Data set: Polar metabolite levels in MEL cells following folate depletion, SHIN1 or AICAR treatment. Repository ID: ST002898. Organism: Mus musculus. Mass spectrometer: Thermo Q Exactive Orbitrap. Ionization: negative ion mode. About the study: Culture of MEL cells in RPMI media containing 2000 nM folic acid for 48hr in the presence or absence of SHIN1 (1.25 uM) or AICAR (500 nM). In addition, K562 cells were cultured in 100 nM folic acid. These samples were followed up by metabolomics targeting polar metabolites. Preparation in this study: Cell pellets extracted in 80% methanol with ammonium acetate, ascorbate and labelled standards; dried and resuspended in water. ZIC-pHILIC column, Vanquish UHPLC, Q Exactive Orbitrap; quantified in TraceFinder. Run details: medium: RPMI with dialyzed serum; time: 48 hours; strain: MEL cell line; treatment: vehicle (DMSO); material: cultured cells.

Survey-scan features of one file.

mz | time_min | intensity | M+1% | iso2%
477.810 | 18.11 | 3.8e5 | 36 | -
709.738 | 18.11 | 3.7e5 | - | -
583.775 | 18.11 | 3.6e5 | - | -
417.343 | 18.11 | 3.3e5 | - | -
742.722 | 18.11 | 3.2e5 | 32 | -
795.706 | 18.11 | 2.9e5 | - | -
684.739 | 18.11 | 2.5e5 | - | -
697.728 | 18.11 | 1.9e5 | - | -
770.708 | 18.11 | 1.6e5 | 36 | -
364.361 | 18.11 | 1.6e5 | - | -
550.788 | 18.11 | 1.4e5 | - | -
848.689 | 18.11 | 1.3e5 | - | -
384.357 | 18.11 | 1.1e5 | - | -
724.731 | 18.11 | 9.4e4 | - | -
896.667 | 18.11 | 8.8e4 | - | -
578.772 | 18.13 | 9.9e5 | - | -
611.760 | 18.13 | 3.6e5 | - | -
664.741 | 18.13 | 2.1e5 | - | -
803.694 | 18.13 | 1.4e5 | - | -
686.738 | 18.13 | 1.4e5 | - | -
204.902 | 18.13 | 1.3e5 | - | -
874.648 | 18.13 | 1.2e5 | - | -
286.895 | 18.13 | 9.2e4 | - | -
790.704 | 18.13 | 8.5e4 | - | -
823.690 | 18.13 | 7.1e4 | - | -
622.763 | 18.13 | 7.0e4 | - | -
371.846 | 18.16 | 8.1e5 | 29 | -
391.842 | 18.16 | 5.2e5 | 25 | -
872.650 | 18.16 | 3.9e5 | - | -
180.932 | 18.16 | 2.8e5 | - | -
978.614 | 18.16 | 2.6e5 | - | -
652.732 | 18.16 | 2.3e5 | - | -
619.746 | 18.16 | 2.1e5 | - | -
580.770 | 18.16 | 2.1e5 | - | -
700.712 | 18.16 | 2.0e5 | - | -
591.762 | 18.16 | 2.0e5 | - | -
358.856 | 18.16 | 1.9e5 | - | -
425.330 | 18.16 | 1.8e5 | - | -
705.715 | 18.16 | 1.8e5 | 43 | -
725.711 | 18.16 | 1.2e5 | - | -
768.685 | 18.16 | 1.1e5 | - | -
994.587 | 18.16 | 1.1e5 | - | -
811.680 | 18.16 | 1.0e5 | - | -
758.699 | 18.16 | 8.7e4 | - | -
980.614 | 18.16 | 8.5e4 | - | -
372.348 | 18.16 | 8.1e4 | - | -
734.700 | 18.16 | 6.7e4 | - | -
558.776 | 18.16 | 6.6e4 | - | -
660.719 | 18.18 | 7.5e5 | 16 | 29
222.923 | 18.18 | 6.6e5 | - | -
485.797 | 18.18 | 4.4e5 | - | -
288.895 | 18.18 | 4.3e5 | - | -
766.686 | 18.18 | 4.3e5 | - | -
516.797 | 18.18 | 3.1e5 | - | -
888.623 | 18.18 | 2.8e5 | - | -
399.829 | 18.18 | 2.4e5 | - | -
599.749 | 18.18 | 2.3e5 | 36 | -
713.702 | 18.18 | 1.6e5 | - | -
596.745 | 18.18 | 1.6e5 | - | -
672.728 | 18.18 | 1.5e5 | - | -
716.687 | 18.18 | 1.5e5 | - | -
627.733 | 18.18 | 1.5e5 | - | -
400.830 | 18.18 | 1.4e5 | - | -
607.736 | 18.18 | 1.4e5 | 54 | -
410.834 | 18.18 | 1.3e5 | - | -
890.623 | 18.18 | 1.1e5 | - | -
702.712 | 18.18 | 1.0e5 | - | -
628.733 | 18.18 | 1.0e5 | - | -
566.763 | 18.18 | 9.9e4 | - | -
594.746 | 18.20 | 5.8e5 | - | -
676.694 | 18.20 | 5.0e5 | 25 | 20
379.833 | 18.20 | 3.6e5 | 36 | -
782.659 | 18.20 | 3.1e5 | - | -
441.801 | 18.20 | 3.0e5 | - | -
556.752 | 18.20 | 2.5e5 | - | -
501.771 | 18.20 | 2.2e5 | - | -
161.957 | 18.20 | 2.0e5 | - | -
904.597 | 18.20 | 2.0e5 | - | -
387.820 | 18.20 | 1.8e5 | 31 | -
134.973 | 18.20 | 1.3e5 | - | -
433.317 | 18.20 | 1.0e5 | - | -
615.724 | 18.20 | 9.1e4 | - | -
388.851 | 18.20 | 9.1e4 | - | -
574.750 | 18.20 | 8.4e4 | - | -
729.675 | 18.20 | 8.3e4 | - | -
534.769 | 18.20 | 8.3e4 | - | -
616.723 | 18.20 | 7.0e4 | - | -
440.802 | 18.23 | 6.1e5 | - | -
610.722 | 18.23 | 3.9e5 | - | -
532.771 | 18.23 | 3.5e5 | - | -
300.872 | 18.23 | 3.0e5 | - | -
798.632 | 18.23 | 3.0e5 | - | -
493.784 | 18.23 | 2.6e5 | 33 | -
344.862 | 18.23 | 2.0e5 | - | -
509.758 | 18.23 | 1.6e5 | 43 | -
638.737 | 18.23 | 1.4e5 | - | -
668.706 | 18.23 | 1.3e5 | - | -
612.720 | 18.23 | 1.3e5 | - | -
920.570 | 18.23 | 1.2e5 | - | -
654.712 | 18.23 | 1.2e5 | - | -
